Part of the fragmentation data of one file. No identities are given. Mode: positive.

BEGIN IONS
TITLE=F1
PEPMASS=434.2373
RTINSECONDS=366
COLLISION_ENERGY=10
427.9441 1
434.2375 100
END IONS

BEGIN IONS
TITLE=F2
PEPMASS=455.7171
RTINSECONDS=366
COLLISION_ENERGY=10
136.0759 5
147.0766 4
223.1080 2
251.1024 9
303.1776 2
413.2663 4
414.2694 41
415.0725 3
415.2724 5
433.0838 8
438.7074 2
446.7098 2
450.7875 2
455.7165 100
END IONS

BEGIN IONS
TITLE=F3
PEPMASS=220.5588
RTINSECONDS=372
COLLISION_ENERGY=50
56.9647 100
74.9753 6
97.9913 33
116.0018 23
122.0348 12
122.0587 7
124.0505 69
137.0821 15
142.0611 20
148.0380 35
154.0288 28
163.0614 92
172.0394 16
181.0720 56
END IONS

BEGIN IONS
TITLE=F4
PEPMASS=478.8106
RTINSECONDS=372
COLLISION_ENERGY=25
154.0862 15
171.1128 14
172.0968 31
215.1390 11
232.1655 5
342.2022 7
384.7523 24
385.2486 7
402.2710 3
406.2742 5
469.8053 14
470.3005 15
470.7999 6
478.8107 100
END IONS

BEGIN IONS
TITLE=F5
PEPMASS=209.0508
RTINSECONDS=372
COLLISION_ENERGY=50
56.9647 38
84.9596 100
97.9913 4
102.9702 29
120.9808 16
124.0505 9
148.0380 6
163.0614 9
181.0720 4
END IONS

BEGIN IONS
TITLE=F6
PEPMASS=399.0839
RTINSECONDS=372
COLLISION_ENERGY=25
237.0294 4
255.0400 65
273.0506 94
274.0543 4
355.0937 8
373.1044 19
399.0836 100
END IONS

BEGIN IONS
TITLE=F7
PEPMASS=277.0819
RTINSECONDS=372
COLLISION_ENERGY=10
232.0842 3
236.9382 1
268.0766 2
277.0821 100
END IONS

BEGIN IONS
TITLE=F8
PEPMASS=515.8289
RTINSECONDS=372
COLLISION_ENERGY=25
154.0861 18
171.1126 12
172.0967 36
197.1284 5
215.1389 30
232.1656 5
263.1601 5
306.2024 7
342.2022 15
385.2444 22
421.7708 12
476.3079 6
506.8241 6
515.8292 100
END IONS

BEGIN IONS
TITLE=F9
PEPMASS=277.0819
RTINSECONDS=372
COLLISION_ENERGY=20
210.0710 7
219.0763 16
232.0842 100
268.0766 7
277.0819 100
END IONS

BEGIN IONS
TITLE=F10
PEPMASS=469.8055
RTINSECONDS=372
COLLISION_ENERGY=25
154.0862 13
171.1128 6
172.0967 21
197.1282 3
215.1390 11
232.1655 3
342.2022 5
354.2262 5
375.7471 15
376.2486 5
384.2603 3
460.8002 10
461.2968 8
469.8055 100
END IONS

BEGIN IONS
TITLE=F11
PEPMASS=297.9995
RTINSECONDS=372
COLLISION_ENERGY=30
55.9342 5
84.9595 4
161.0184 6
238.9861 35
253.0006 5
254.0096 57
255.0398 9
256.9967 100
271.0124 5
273.0507 11
275.0077 8
297.9995 14
END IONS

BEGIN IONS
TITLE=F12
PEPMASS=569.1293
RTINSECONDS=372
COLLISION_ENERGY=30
240.0428 20
240.9903 31
242.0587 21
260.0690 30
285.0642 20
311.0797 64
329.0905 16
339.0746 100
340.0587 11
357.0853 84
390.0858 12
401.0758 12
436.0910 34
479.1333 16
END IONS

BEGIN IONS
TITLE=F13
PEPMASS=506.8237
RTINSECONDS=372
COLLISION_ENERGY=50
110.0964 5
118.0862 4
153.1022 11
154.0862 100
155.0895 7
171.1128 12
172.0968 19
196.1444 12
197.1285 20
214.1550 8
215.1390 5
END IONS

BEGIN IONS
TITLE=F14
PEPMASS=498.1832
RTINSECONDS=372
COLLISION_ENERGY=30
70.0285 8
72.0806 100
169.0606 6
215.1025 4
240.1341 33
268.1291 8
312.1185 6
337.1503 7
383.1560 6
END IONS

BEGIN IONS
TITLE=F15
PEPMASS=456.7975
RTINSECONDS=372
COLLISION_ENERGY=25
154.0862 36
171.1127 100
172.0968 82
189.1234 18
214.1550 15
299.2075 81
299.7094 22
362.7393 45
384.2603 73
384.7619 23
392.7738 21
447.7921 28
448.2880 22
456.7975 92
END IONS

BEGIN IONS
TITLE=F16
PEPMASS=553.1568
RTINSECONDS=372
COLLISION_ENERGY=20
129.1020 1
161.0179 2
225.0177 4
243.0284 4
323.1021 5
341.1125 2
394.1396 2
420.1189 5
437.1453 13
438.1292 2
463.1610 15
509.1667 13
535.1462 7
553.1567 100
END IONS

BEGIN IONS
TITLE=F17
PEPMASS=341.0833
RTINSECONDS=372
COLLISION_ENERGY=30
161.0183 100
255.0399 4
273.0505 9
END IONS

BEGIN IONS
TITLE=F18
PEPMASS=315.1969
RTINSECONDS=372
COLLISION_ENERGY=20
154.0863 41
170.1231 21
172.0968 100
173.1003 7
214.1551 4
221.1390 73
243.1618 16
245.1495 11
287.2078 4
306.1917 22
306.6942 6
315.1968 38
END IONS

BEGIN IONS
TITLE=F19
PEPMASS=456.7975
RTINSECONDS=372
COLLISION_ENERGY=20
154.0861 3
171.1128 11
172.0968 10
189.1235 3
299.2075 7
362.7393 10
363.2411 3
384.2604 8
384.7621 3
392.7745 3
447.7921 10
448.2889 9
448.7870 3
456.7976 100
END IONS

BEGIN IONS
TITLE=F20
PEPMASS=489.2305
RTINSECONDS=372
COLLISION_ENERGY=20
72.0810 16
74.0603 67
134.0449 68
189.0871 17
217.0819 67
235.0925 100
332.1088 41
350.1193 26
371.2038 10
422.7115 28
423.2122 11
472.2513 19
480.2247 58
480.7262 24
END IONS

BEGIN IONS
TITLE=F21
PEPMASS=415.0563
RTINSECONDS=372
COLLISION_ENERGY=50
110.0710 7
163.0612 100
195.9801 23
197.0119 9
209.0119 6
213.9907 14
215.0225 6
226.0385 9
237.0066 6
253.0016 33
271.0122 36
319.0235 31
332.0550 9
376.0451 14
END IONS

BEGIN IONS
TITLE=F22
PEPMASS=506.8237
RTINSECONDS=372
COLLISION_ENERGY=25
154.0861 16
171.1125 10
172.0967 24
197.1281 3
215.1389 25
306.2024 8
342.2020 14
354.2263 5
385.2444 19
386.2477 4
412.7657 5
476.3059 7
497.8192 5
506.8238 100
END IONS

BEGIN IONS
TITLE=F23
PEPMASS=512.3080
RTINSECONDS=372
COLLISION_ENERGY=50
153.1024 15
154.0863 100
155.0895 4
171.1128 47
172.0968 11
196.1445 11
197.1285 7
214.1551 5
END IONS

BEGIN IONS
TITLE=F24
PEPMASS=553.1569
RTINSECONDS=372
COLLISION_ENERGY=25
110.0709 10
225.0181 80
243.0286 28
269.0920 12
323.1023 55
341.1130 18
394.1402 14
420.1187 33
437.1454 54
463.1612 74
464.1648 9
509.1669 42
535.1459 15
553.1570 100
END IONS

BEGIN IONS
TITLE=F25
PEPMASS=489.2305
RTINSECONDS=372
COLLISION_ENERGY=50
56.0498 15
72.0811 76
74.0240 10
74.0604 100
84.0447 9
88.0396 42
129.1024 12
134.0450 22
144.0657 22
171.0766 15
189.0871 12
217.0821 9
255.1089 61
272.1357 20
END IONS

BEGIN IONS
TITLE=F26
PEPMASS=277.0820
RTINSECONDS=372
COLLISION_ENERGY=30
72.0803 23
84.0439 28
88.0389 9
171.0600 13
180.0654 9
184.0678 22
193.0733 15
210.0711 12
213.9229 11
218.0867 9
219.0764 21
220.0602 10
232.0842 100
253.8808 12
END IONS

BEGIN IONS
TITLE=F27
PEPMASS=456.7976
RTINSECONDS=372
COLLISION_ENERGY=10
455.9325 1
456.2662 2
456.7976 100
457.2690 3
END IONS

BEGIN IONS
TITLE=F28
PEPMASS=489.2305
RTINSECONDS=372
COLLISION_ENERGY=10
134.0449 19
217.0820 6
235.0925 22
332.1087 4
350.1193 32
351.1224 4
371.2036 4
422.7114 26
423.2126 10
472.2513 4
480.2248 40
480.7262 18
481.2279 4
489.2302 100
END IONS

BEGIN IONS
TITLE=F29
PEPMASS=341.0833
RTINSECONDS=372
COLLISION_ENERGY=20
161.0185 100
END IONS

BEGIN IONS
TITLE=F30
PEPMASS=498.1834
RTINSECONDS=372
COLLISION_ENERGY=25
70.0286 8
72.0806 100
169.0605 6
215.1024 6
231.0611 5
240.1341 60
241.1379 5
268.1290 19
312.1188 14
330.1292 13
337.1503 10
383.1558 20
END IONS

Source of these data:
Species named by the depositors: Homo sapiens
Data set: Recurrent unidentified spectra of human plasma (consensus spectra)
